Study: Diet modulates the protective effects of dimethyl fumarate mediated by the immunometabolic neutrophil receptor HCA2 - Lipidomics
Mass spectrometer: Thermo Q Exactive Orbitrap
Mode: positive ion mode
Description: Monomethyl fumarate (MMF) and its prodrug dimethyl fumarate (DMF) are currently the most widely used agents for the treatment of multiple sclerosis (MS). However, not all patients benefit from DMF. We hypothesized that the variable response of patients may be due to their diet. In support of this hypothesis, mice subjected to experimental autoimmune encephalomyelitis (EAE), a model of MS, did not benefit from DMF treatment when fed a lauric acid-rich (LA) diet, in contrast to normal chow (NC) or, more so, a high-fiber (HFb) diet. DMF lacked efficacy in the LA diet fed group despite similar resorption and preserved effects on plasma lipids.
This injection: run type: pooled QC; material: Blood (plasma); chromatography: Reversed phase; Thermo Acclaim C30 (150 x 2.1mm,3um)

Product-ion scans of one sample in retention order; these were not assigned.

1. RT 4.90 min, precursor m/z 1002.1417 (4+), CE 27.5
[{301.5584, 11} | {307.2654, 17} | {309.2798, 100} | {310.2845, 22} | {588.9041, 14} | {624.8378, 13} | {1593.4668, 16} | {2773.7007, 17}]

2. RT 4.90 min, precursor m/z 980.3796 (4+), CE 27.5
[{309.2799, 100} | {310.2833, 14} | {329.8683, 11} | {406.0685, 12} | {483.9154, 12} | {508.8577, 16} | {1594.3309, 16}]

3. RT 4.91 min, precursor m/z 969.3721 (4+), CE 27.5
[{307.2636, 19} | {309.2804, 100} | {310.2832, 40} | {329.4364, 17} | {382.1338, 17} | {508.8188, 28} | {591.2469, 20} | {619.4960, 19} | {627.6906, 18} | {692.0569, 17} | {754.3792, 20} | {1418.4729, 20} | {1856.7936, 21} | {3247.6484, 28}]

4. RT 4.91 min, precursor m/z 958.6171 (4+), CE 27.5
[{307.2661, 15} | {309.2798, 100} | {310.2829, 24} | {325.9946, 9} | {498.0727, 13} | {515.6262, 13} | {1092.1189, 15} | {1240.3372, 14}]

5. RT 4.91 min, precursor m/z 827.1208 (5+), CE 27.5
[{283.2640, 16} | {296.5897, 12} | {309.2801, 100} | {310.2812, 23} | {404.1190, 16} | {3644.0735, 23}]

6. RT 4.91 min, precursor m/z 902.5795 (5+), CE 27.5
[{309.2799, 100} | {310.2830, 22} | {508.7903, 15} | {552.2313, 13} | {3496.0415, 19}]

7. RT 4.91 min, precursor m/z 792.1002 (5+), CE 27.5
[{309.2799, 100} | {310.2873, 25} | {364.9789, 25} | {373.1924, 21} | {417.3562, 20} | {450.7468, 20} | {619.1662, 24} | {3407.2322, 35}]

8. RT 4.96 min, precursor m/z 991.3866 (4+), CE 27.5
[{286.4456, 11} | {286.5749, 13} | {307.2646, 20} | {309.2794, 100} | {310.2851, 20} | {730.6816, 15} | {799.4229, 16} | {1159.0159, 19} | {1953.2258, 20} | {2053.8823, 19} | {2419.9333, 18} | {3580.4583, 20}]

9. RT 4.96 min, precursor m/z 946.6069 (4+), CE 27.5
[{262.3215, 14} | {293.2420, 16} | {309.2802, 100} | {310.2852, 23} | {320.7899, 18} | {509.9243, 25} | {531.9097, 24} | {659.2841, 19} | {662.5530, 18} | {665.2939, 20} | {974.1467, 22}]

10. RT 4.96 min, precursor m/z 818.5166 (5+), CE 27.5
[{309.2797, 100} | {310.2820, 15} | {358.3468, 12} | {380.7540, 12} | {693.1628, 15} | {1255.3107, 16} | {1850.3038, 18} | {3268.9631, 20}]

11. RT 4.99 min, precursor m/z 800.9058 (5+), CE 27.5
[{309.2798, 100} | {310.2829, 34} | {398.5206, 24} | {504.3864, 27} | {508.8208, 26} | {568.8816, 25} | {1298.1882, 29}]

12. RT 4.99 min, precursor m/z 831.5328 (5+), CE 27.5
[{309.2802, 100} | {310.2831, 17} | {374.3112, 16} | {394.3645, 16} | {548.4059, 17} | {644.4245, 19} | {1446.6478, 23}]

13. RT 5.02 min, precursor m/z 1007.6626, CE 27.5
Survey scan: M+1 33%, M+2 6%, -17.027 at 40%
[{89.0600, 100} | {91.9490, 44} | {91.9541, 31} | {133.0861, 44} | {174.8188, 21} | {309.2795, 60} | {321.1362, 44} | {348.0033, 21} | {469.1840, 24} | {487.2002, 25} | {537.0974, 26} | {577.9162, 22}]

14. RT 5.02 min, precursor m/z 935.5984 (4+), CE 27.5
[{283.2625, 14} | {307.2650, 19} | {309.2806, 100} | {310.2831, 21} | {379.5276, 20} | {709.3265, 23} | {824.8674, 24} | {1323.8008, 21} | {1768.1472, 29} | {1953.0491, 27}]

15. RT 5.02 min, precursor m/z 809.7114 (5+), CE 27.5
[{283.2628, 18} | {309.2801, 100} | {314.3659, 19} | {395.2928, 18} | {450.5295, 22} | {508.8199, 27} | {1469.8347, 23} | {1504.4453, 29} | {3286.3770, 30} | {3376.1926, 34}]

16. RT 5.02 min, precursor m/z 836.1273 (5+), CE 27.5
[{309.2786, 100} | {439.8887, 15} | {515.7165, 16} | {1525.5790, 21} | {1773.4731, 19} | {3371.2947, 23}]

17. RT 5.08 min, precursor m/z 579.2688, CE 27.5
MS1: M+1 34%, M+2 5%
[{91.9479, 13} | {91.9539, 19} | {104.1074, 17} | {142.9393, 31} | {164.9212, 100} | {184.0742, 24} | {185.0789, 8} | {303.0854, 7} | {398.3905, 6} | {499.8081, 7} | {508.6857, 9} | {541.3870, 6} | {571.0093, 7} | {576.4426, 7}]

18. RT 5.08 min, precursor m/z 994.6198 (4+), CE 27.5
[{309.2807, 100} | {317.9710, 26} | {422.3337, 27} | {433.2965, 28} | {447.5181, 35} | {519.4464, 27} | {636.1440, 29} | {790.2161, 33}]

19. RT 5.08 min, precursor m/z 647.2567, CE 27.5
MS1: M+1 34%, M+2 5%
[{91.9510, 9} | {142.9390, 31} | {164.9210, 100} | {184.0750, 7} | {232.9085, 42}]

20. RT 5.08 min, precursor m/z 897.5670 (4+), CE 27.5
[{261.3188, 10} | {283.2650, 12} | {309.2801, 100} | {310.2847, 19} | {508.7827, 13} | {1425.8301, 16} | {3234.6487, 19}]

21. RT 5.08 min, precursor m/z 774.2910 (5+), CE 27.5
[{309.2799, 100} | {320.7773, 19} | {332.6774, 20} | {335.8273, 18} | {335.8744, 19} | {348.3124, 17} | {600.1403, 21} | {1589.5238, 31} | {3625.0012, 33}]

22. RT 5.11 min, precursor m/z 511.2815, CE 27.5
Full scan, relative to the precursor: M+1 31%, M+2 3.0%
[{69.9731, 8} | {75.9584, 10} | {91.9525, 22} | {119.9170, 9} | {142.9391, 100} | {171.0730, 10}]

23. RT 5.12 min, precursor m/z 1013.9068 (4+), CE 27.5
[{282.0399, 9} | {307.2644, 10} | {309.2794, 100} | {310.2836, 20} | {321.4319, 9} | {329.6526, 9} | {432.2785, 9} | {510.3665, 9} | {579.2016, 9} | {613.7155, 10} | {1376.0447, 12} | {1596.0402, 12} | {2146.8066, 12}]

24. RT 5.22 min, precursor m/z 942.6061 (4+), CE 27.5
[{309.2790, 28} | {310.2820, 7} | {392.4454, 5} | {447.5655, 5} | {457.4478, 5} | {463.0474, 5} | {474.9729, 5} | {508.7777, 8} | {942.6053, 100} | {1252.3245, 7} | {1318.6565, 6}]

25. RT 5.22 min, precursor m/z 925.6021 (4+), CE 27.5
[{307.2642, 9} | {309.2794, 100} | {310.2830, 20} | {311.8807, 9} | {341.1304, 8} | {421.2970, 9} | {508.9096, 12} | {604.9942, 9} | {2791.3701, 13}]

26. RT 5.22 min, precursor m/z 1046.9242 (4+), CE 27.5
[{309.2801, 100} | {310.2839, 16} | {312.6407, 12} | {328.0354, 12} | {334.9853, 12} | {508.9042, 17} | {586.4711, 15} | {875.3585, 15} | {1413.4907, 20} | {2977.7317, 17} | {3013.6682, 21}]

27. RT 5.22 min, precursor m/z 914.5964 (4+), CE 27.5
[{283.2633, 7} | {307.2623, 7} | {309.2795, 100} | {310.2828, 20} | {374.9491, 8} | {431.9140, 10} | {495.5397, 8} | {508.7510, 10} | {541.0756, 9} | {544.4140, 8} | {703.9811, 10} | {952.7673, 10} | {1534.3792, 11}]

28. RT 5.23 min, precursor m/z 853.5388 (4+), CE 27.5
[{283.2652, 29} | {309.2783, 100} | {310.2809, 22} | {391.2643, 15} | {508.8706, 23} | {509.8020, 17} | {525.9578, 17} | {556.7126, 16} | {1056.6041, 20} | {1364.8030, 19} | {2467.4370, 23} | {3123.3127, 23}]

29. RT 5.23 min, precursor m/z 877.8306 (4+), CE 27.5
[{280.9485, 6} | {286.7316, 6} | {309.2796, 100} | {310.2842, 23} | {316.1634, 6} | {463.9681, 9} | {467.7030, 7} | {513.0048, 8} | {515.1285, 7} | {576.9487, 9} | {2119.4131, 10} | {2327.4253, 11} | {2832.8108, 10}]

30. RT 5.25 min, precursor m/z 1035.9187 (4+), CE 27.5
[{309.2797, 100} | {310.2836, 17} | {313.5105, 11} | {314.0311, 10} | {318.8071, 8} | {319.5407, 11} | {415.2549, 11} | {431.2308, 10} | {509.0531, 14} | {689.1693, 15} | {1184.6541, 14} | {1642.3016, 12} | {1730.2317, 12}]

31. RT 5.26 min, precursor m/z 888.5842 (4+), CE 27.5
[{264.7068, 6} | {283.2653, 8} | {307.2634, 13} | {309.2795, 100} | {310.2830, 22} | {497.6708, 6} | {500.8314, 8} | {507.4861, 8} | {508.6422, 7} | {592.9142, 7} | {594.7734, 7} | {681.0288, 7} | {1753.6855, 9}]

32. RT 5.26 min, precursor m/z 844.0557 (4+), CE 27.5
[{283.5244, 8} | {301.1883, 8} | {307.2634, 15} | {309.2796, 100} | {310.2808, 18} | {495.5696, 10} | {579.7456, 10} | {1629.0837, 12} | {2513.9771, 13} | {2614.1731, 14}]

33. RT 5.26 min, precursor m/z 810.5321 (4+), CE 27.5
[{228.2188, 8} | {247.0033, 8} | {307.2631, 19} | {309.2792, 100} | {310.2837, 18} | {506.7887, 14}]

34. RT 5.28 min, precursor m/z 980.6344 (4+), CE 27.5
[{309.2793, 100} | {310.2845, 20} | {371.2279, 7} | {463.2572, 8} | {546.5688, 7} | {860.7541, 7} | {993.1932, 8} | {1286.8149, 8} | {1861.6807, 8} | {1865.2471, 7} | {2243.2366, 7} | {2617.1384, 7} | {2758.5500, 9} | {3455.7319, 9}]

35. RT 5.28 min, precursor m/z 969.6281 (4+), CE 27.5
[{283.1768, 9} | {309.2801, 100} | {310.2823, 17} | {508.6754, 8} | {508.9340, 11} | {668.7435, 7} | {693.6301, 8} | {781.2619, 8} | {825.8695, 10} | {1108.3951, 8} | {1974.0114, 10} | {2359.6521, 10} | {3336.9048, 10}]

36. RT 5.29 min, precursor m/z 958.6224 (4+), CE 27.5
[{307.2654, 8} | {309.2789, 100} | {309.3091, 8} | {310.2846, 19} | {327.2035, 5} | {341.7820, 6} | {371.2317, 6} | {415.2603, 6} | {722.1371, 6} | {748.1157, 7} | {2607.7524, 8}]

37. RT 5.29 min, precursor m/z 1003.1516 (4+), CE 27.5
[{309.2796, 100} | {310.2837, 26} | {313.6433, 7} | {369.6737, 8} | {473.8742, 8} | {508.8880, 11} | {526.5114, 9} | {618.1834, 9} | {634.8273, 8} | {885.8197, 10} | {1074.6780, 8} | {1083.5875, 9} | {3275.1985, 11} | {3667.5857, 11}]

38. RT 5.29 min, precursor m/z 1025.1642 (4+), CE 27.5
[{284.3693, 6} | {309.2797, 100} | {310.2830, 20} | {347.5101, 8} | {374.5726, 7} | {508.9057, 11} | {653.7946, 8} | {762.6997, 8} | {902.9668, 12} | {943.7648, 9} | {1566.7557, 9} | {1688.6012, 9}]

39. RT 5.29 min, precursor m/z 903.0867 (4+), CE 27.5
[{268.2629, 9} | {301.1041, 10} | {307.2638, 13} | {309.2804, 100} | {310.2831, 20} | {444.9380, 9} | {508.9296, 15} | {606.7764, 11} | {1625.2166, 14} | {1648.6304, 14} | {2887.8887, 17}]

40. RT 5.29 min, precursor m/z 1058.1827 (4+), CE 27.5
[{309.2794, 100} | {310.2839, 27} | {508.6411, 19} | {542.6053, 17} | {560.2688, 16} | {609.2549, 18} | {673.5114, 16} | {1597.3461, 20} | {2918.6604, 21} | {3072.3579, 22} | {3627.6807, 23} | {3841.6675, 23}]

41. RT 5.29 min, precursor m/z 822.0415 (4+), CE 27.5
[{283.2639, 20} | {300.3457, 9} | {307.2629, 22} | {309.2798, 100} | {310.2853, 21} | {347.1115, 10} | {379.7817, 10} | {498.0957, 13} | {532.3731, 14} | {721.9542, 13} | {1805.4338, 16}]

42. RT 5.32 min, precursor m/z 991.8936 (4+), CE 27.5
[{287.6670, 5} | {309.2794, 100} | {310.2831, 15} | {327.2025, 6} | {448.6649, 7} | {508.7924, 9} | {602.1386, 7} | {621.1565, 7} | {933.9908, 7}]

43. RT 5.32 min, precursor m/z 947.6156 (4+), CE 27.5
[{283.1753, 7} | {307.2639, 6} | {309.2794, 100} | {310.2821, 15} | {379.7414, 6} | {479.8041, 7} | {555.5066, 5} | {1416.8131, 9} | {2106.9265, 8} | {3484.5161, 9}]

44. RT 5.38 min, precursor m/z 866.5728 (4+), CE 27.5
[{242.5328, 6} | {254.9758, 5} | {307.2676, 7} | {309.2796, 100} | {310.2464, 6} | {310.2833, 19} | {375.1048, 6} | {508.4796, 7} | {1438.6251, 8}]

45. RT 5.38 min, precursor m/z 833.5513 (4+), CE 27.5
[{230.5714, 5} | {283.2641, 10} | {307.2647, 7} | {309.2791, 100} | {310.2831, 27} | {325.9499, 5} | {799.6735, 7} | {829.4681, 7} | {1019.2990, 8} | {1186.5710, 8} | {2175.9028, 8} | {3284.5166, 9}]

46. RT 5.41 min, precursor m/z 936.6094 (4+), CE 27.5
[{261.8234, 5} | {263.6656, 5} | {269.3285, 7} | {283.1761, 6} | {309.2791, 100} | {310.2835, 23} | {616.1165, 7} | {1507.9380, 10} | {1810.1133, 8} | {1995.2864, 9} | {2054.9583, 9}]

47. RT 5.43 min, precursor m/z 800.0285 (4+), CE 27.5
[{307.2639, 16} | {309.2798, 100} | {310.2839, 17} | {428.6697, 9} | {548.1784, 8} | {874.8041, 11}]

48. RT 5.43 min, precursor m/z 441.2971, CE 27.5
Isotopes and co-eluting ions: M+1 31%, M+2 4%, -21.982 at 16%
[{84.9113, 14} | {91.9511, 83} | {98.9012, 18} | {245.0372, 17} | {344.7630, 16} | {441.2971, 100}]

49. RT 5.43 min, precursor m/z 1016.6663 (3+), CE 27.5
[{307.2636, 21} | {309.2793, 100} | {777.7027, 20}]

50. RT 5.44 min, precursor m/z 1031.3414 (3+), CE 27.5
[{309.2795, 100} | {385.5354, 16} | {937.9995, 25} | {1333.9484, 21} | {1408.7125, 22} | {1478.5522, 23} | {2060.1526, 23} | {2151.9446, 23} | {2753.5801, 26}]

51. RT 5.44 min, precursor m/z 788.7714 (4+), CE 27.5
[{230.6925, 6} | {254.6408, 7} | {259.5989, 7} | {283.2639, 10} | {309.2786, 100} | {310.2812, 18} | {509.2785, 9} | {616.1586, 9} | {1175.3075, 9} | {1195.8694, 10} | {1317.2457, 12}]

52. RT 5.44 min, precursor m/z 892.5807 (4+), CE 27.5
[{283.1775, 11} | {309.2793, 100} | {310.2828, 17} | {335.7911, 8} | {349.4542, 9} | {456.9073, 9}]

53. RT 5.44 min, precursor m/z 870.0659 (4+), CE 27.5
[{283.2627, 15} | {309.2805, 100} | {310.2823, 13} | {507.5152, 14} | {941.8082, 18} | {1877.4476, 18}]

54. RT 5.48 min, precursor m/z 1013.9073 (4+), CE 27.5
[{286.1736, 6} | {306.5443, 6} | {307.3297, 7} | {309.2796, 100} | {310.2830, 20} | {674.6186, 9} | {739.8911, 7} | {1115.3679, 8} | {1861.8618, 10}]

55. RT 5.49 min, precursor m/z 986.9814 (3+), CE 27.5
[{204.2820, 12} | {307.2629, 12} | {309.2789, 100} | {310.2859, 24} | {351.6168, 11} | {375.8846, 14} | {584.3949, 16} | {747.1365, 14} | {905.7103, 15} | {1246.7379, 16} | {1276.3456, 18} | {1933.7599, 19} | {2097.1523, 19} | {2618.6255, 20}]

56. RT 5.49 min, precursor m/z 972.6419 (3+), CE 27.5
[{207.1553, 8} | {306.1377, 13} | {309.2804, 100} | {310.2838, 15} | {508.8124, 18} | {611.2872, 12} | {736.9907, 15} | {1310.2490, 15} | {2198.4849, 15}]

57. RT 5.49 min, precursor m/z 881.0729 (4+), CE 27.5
[{277.6560, 12} | {299.5397, 14} | {303.6013, 11} | {309.2799, 100} | {363.1803, 16} | {521.2469, 13} | {569.2923, 16} | {586.1543, 14} | {2731.4529, 20}]

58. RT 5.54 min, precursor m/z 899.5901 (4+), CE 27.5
[{309.2798, 100} | {310.2830, 18} | {413.2893, 5} | {434.1956, 5} | {446.8868, 6} | {834.4515, 7} | {973.1133, 6} | {2470.8567, 9} | {3349.4014, 10}]

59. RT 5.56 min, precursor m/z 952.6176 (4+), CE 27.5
[{283.2637, 28} | {284.2672, 14} | {309.2797, 100} | {310.2832, 23} | {340.5087, 13} | {381.3973, 13} | {602.6611, 19} | {664.2219, 15} | {1256.0483, 17} | {1692.8026, 16} | {3047.0383, 18} | {3642.2219, 20} | {3757.8896, 21}]

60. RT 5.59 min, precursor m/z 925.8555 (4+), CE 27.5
[{309.2798, 100} | {310.2834, 21} | {337.2748, 14} | {439.4334, 5} | {462.5284, 6} | {508.8969, 7} | {595.0589, 6} | {603.5266, 6} | {609.5945, 5} | {667.8574, 6} | {1220.6035, 6} | {1330.7854, 7} | {1888.2371, 7}]

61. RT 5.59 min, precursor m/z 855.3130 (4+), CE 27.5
[{284.9175, 5} | {309.2797, 100} | {310.2824, 11} | {496.0480, 5} | {561.2354, 6} | {985.2299, 6} | {2188.8435, 7} | {2733.5222, 6}]

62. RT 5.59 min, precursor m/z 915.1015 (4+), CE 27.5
[{283.2632, 7} | {309.2794, 100} | {310.2834, 17} | {327.1980, 4} | {358.1917, 5} | {415.2545, 4} | {462.8634, 5} | {508.8974, 7} | {572.5159, 5} | {1119.0023, 6} | {1324.5498, 7} | {1455.4692, 7}]

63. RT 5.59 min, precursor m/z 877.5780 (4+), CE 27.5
[{309.2797, 100} | {310.2830, 22} | {660.2354, 7} | {704.5863, 7} | {976.6896, 7} | {1262.8374, 8} | {1438.4696, 8} | {3099.5112, 9}]

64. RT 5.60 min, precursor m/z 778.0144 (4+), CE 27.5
[{254.0715, 12} | {275.6868, 12} | {307.2622, 17} | {309.2793, 100} | {310.2846, 19} | {355.0695, 15} | {422.9449, 10} | {605.4812, 14} | {660.0500, 14} | {757.7729, 13} | {783.5261, 16} | {871.5923, 11} | {1494.1730, 16} | {1758.5774, 16}]

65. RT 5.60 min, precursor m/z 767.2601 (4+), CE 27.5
[{309.2795, 100} | {310.2849, 13} | {748.5185, 10}]

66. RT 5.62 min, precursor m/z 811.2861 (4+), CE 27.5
[{307.2640, 10} | {309.2795, 100} | {310.2830, 17} | {486.9103, 5}]

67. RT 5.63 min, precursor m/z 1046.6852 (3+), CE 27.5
[{282.2216, 9} | {309.2792, 100} | {310.2793, 9} | {508.7949, 12} | {977.0357, 14} | {2425.0396, 16}]

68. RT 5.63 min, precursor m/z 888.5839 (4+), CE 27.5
[{251.6691, 6} | {309.2801, 100} | {310.2843, 23} | {316.3424, 6} | {345.1739, 6} | {441.2513, 7} | {475.5096, 7} | {508.8591, 10} | {549.7036, 6} | {717.0784, 8} | {896.9266, 7} | {1059.9351, 9} | {1485.8513, 9} | {1494.4260, 10}]

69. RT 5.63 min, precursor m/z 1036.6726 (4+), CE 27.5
[{309.2799, 100} | {310.2844, 39} | {316.6941, 24} | {393.8234, 23} | {3463.2783, 39} | {3519.1040, 45}]

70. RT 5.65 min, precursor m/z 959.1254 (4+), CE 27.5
[{283.1779, 6} | {307.2671, 4} | {309.2797, 100} | {310.2826, 18} | {669.5062, 4} | {1480.3171, 5} | {1669.0278, 5} | {1742.5050, 5} | {2130.3164, 6} | {3386.4636, 5}]

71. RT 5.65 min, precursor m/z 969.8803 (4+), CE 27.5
[{309.2795, 100} | {310.2821, 14} | {322.0543, 5} | {346.6695, 6} | {438.8291, 7} | {584.0944, 7} | {739.1265, 6} | {2399.9226, 9}]

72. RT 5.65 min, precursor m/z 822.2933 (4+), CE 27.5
[{306.3964, 4} | {309.2795, 100} | {310.2849, 12} | {327.2041, 5} | {347.7497, 4} | {395.0768, 5} | {450.9364, 5} | {496.3827, 5} | {496.6606, 5} | {612.6896, 6} | {1282.3994, 6} | {1405.4106, 6} | {2388.2966, 7}]

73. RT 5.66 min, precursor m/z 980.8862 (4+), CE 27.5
[{309.2796, 100} | {310.2832, 15} | {415.8746, 6} | {419.7079, 8} | {419.7671, 6} | {508.8460, 11} | {518.3419, 8} | {870.7632, 7} | {1591.7471, 8} | {1592.7109, 11} | {2089.2869, 10} | {2409.9036, 10} | {2663.4163, 9} | {3518.4968, 9}]

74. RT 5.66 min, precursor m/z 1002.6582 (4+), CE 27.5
[{283.1766, 6} | {295.7786, 5} | {307.2640, 6} | {309.2798, 100} | {310.2825, 24} | {348.1222, 5} | {380.6243, 6} | {508.5940, 8} | {1858.6232, 8} | {2132.1660, 7}]

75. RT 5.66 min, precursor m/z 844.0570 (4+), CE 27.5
[{283.1776, 4} | {307.2677, 4} | {309.2798, 100} | {310.2844, 15} | {343.8119, 4} | {380.3526, 4} | {407.3971, 5} | {639.3213, 5} | {661.4828, 13} | {785.4819, 16} | {952.1620, 6} | {1018.3696, 5}]

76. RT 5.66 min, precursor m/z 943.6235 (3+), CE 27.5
[{195.1222, 6} | {307.2647, 10} | {309.2797, 100} | {310.2837, 25} | {326.8328, 6} | {330.4250, 7} | {351.5660, 7} | {414.6843, 6} | {504.6724, 7} | {530.2015, 7} | {589.2215, 7} | {634.5320, 8} | {778.6478, 8} | {2579.0730, 9}]

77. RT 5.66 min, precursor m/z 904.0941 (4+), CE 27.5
[{283.1771, 9} | {309.2794, 100} | {309.3141, 9} | {310.2821, 23} | {382.3413, 8} | {454.6999, 7} | {1392.0867, 10} | {1886.2750, 10} | {2131.1582, 11}]

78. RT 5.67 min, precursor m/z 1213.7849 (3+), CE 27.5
[{287.0524, 20} | {309.2783, 100} | {330.9464, 20} | {492.3402, 27} | {742.5516, 24} | {1236.3618, 35} | {1294.9182, 33} | {2516.2129, 37} | {3093.8252, 33} | {3532.0173, 34}]

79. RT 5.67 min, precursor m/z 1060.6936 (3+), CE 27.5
[{307.2631, 27} | {309.2798, 100} | {363.1358, 23} | {420.4864, 24} | {840.6373, 30} | {1136.8647, 31} | {1598.5033, 40}]

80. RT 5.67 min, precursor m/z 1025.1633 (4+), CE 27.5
[{309.2796, 100} | {310.2823, 17} | {685.8517, 19} | {1171.6449, 16} | {2200.8523, 20}]

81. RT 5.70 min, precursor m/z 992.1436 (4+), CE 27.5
[{281.0541, 8} | {309.2795, 100} | {310.2846, 11} | {406.9696, 9} | {454.0770, 8} | {522.7020, 9} | {567.0721, 7} | {576.9137, 12} | {669.7474, 9} | {748.3366, 11} | {820.9266, 11} | {1597.5674, 15} | {2145.0139, 11}]

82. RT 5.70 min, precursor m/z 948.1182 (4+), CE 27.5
[{309.2794, 100} | {310.2832, 16} | {486.4793, 6} | {629.7888, 6} | {861.1880, 6} | {1357.3287, 8} | {1423.3317, 7} | {1770.5104, 7} | {1875.8127, 7}]

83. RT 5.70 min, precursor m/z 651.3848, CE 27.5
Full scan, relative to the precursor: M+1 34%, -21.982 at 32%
[{86.0971, 5} | {91.9504, 5} | {184.0740, 100} | {185.0777, 18} | {651.3882, 21}]

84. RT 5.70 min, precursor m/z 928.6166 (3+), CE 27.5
[{307.2635, 25} | {309.2794, 100} | {310.2824, 28} | {329.0915, 14} | {391.5144, 12} | {447.6480, 14} | {2235.2312, 19} | {2744.0984, 20}]

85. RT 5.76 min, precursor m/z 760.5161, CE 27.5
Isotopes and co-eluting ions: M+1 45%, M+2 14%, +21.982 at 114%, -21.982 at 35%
[{148.0043, 100} | {184.0744, 5} | {395.2574, 5} | {484.2519, 4} | {502.2614, 20} | {520.2719, 5}]

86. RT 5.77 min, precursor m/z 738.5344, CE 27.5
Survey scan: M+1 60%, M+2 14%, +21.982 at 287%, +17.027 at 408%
[{89.0601, 64} | {91.9497, 100} | {110.1398, 28} | {131.8946, 31} | {133.0856, 29} | {309.2791, 41} | {486.9163, 29} | {487.4314, 44} | {542.0781, 28}]

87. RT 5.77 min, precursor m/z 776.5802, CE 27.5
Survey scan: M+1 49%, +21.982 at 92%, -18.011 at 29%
[{89.0600, 5} | {184.0740, 100}]

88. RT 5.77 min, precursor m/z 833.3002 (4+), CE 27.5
[{309.2798, 100} | {309.3152, 6} | {310.2848, 16} | {366.4464, 4} | {942.0337, 5} | {2527.2124, 7}]

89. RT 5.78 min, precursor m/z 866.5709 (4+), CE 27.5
[{243.1218, 4} | {283.2614, 5} | {309.2794, 100} | {310.2843, 19} | {501.7596, 4} | {559.2380, 4} | {727.5007, 5} | {784.5027, 12} | {798.4786, 10}]

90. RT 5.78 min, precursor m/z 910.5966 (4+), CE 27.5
[{265.6331, 8} | {309.2796, 100} | {310.2841, 22} | {362.0679, 9} | {506.6082, 10} | {782.4944, 44} | {784.5019, 14} | {785.9413, 12} | {815.4845, 11} | {1134.9384, 12} | {1229.8475, 15} | {1716.0687, 14} | {1839.0674, 13} | {3403.9949, 14}]

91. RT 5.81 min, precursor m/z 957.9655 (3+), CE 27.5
[{211.2808, 4} | {239.1492, 5} | {259.8974, 4} | {307.2645, 17} | {309.2797, 100} | {310.2832, 19} | {422.5071, 5} | {508.6189, 12} | {607.5908, 6} | {1093.5306, 7} | {1391.0879, 7} | {1477.0221, 7} | {2115.4941, 7} | {2331.0283, 7}]
